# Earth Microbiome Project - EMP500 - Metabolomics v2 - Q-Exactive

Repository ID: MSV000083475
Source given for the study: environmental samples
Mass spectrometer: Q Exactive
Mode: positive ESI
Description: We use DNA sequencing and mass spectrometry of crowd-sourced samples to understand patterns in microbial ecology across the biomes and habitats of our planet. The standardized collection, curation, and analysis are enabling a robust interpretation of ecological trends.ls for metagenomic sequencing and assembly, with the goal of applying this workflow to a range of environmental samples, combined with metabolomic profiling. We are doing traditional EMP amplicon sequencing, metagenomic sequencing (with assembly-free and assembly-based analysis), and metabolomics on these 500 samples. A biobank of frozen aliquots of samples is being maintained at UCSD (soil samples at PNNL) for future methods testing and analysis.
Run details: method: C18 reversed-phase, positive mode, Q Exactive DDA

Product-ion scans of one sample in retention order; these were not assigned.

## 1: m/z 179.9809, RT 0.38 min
179.981 43
174.975 5
156.965 2
123.040 2
121.088 6
118.035 44
100.024 100
82.014 12

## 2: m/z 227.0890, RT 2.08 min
227.089 100
198.055 5
90.977 32
82.909 4

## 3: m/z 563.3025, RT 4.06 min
563.305 100
472.941 5
386.090 7
233.063 5
212.061 5
133.087 7
99.044 11
91.866 9
89.060 12
82.978 5
79.928 5

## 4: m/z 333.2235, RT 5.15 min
333.225 100
189.127 13
162.956 5
161.132 12
125.059 6
119.086 8
111.044 6
107.049 8
105.070 11
91.867 9
91.055 7
81.070 13
79.054 9
55.055 5

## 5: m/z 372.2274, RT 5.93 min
372.226 15
336.251 100
334.235 11
318.242 4
292.224 13
210.110 2
194.115 5
180.099 14

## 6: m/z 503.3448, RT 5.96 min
503.344 100
453.873 7
444.268 6
316.224 73
263.932 6
244.000 6
210.110 90
113.843 6

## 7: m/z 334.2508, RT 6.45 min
280.263 100
263.237 98
245.227 65
133.101 45
109.101 77
107.086 35
97.102 53
95.086 95
93.070 34
91.866 49
83.086 86
81.070 99
69.070 66
57.070 44

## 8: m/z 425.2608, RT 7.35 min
365.193 100
327.142 8
309.132 7
281.136 24
220.935 7
210.187 5
207.063 9
91.865 6
90.977 11
80.948 5
64.901 5

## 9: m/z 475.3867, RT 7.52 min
419.234 7
363.172 54
307.109 40
251.047 46
194.115 100
57.070 12

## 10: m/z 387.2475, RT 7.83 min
387.248 30
327.227 100
104.992 48

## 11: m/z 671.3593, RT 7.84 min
671.360 100
415.119 15
280.715 7
109.028 13
87.044 8
69.034 7
66.992 6

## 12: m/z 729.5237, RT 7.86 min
387.248 100
327.227 77
104.992 27
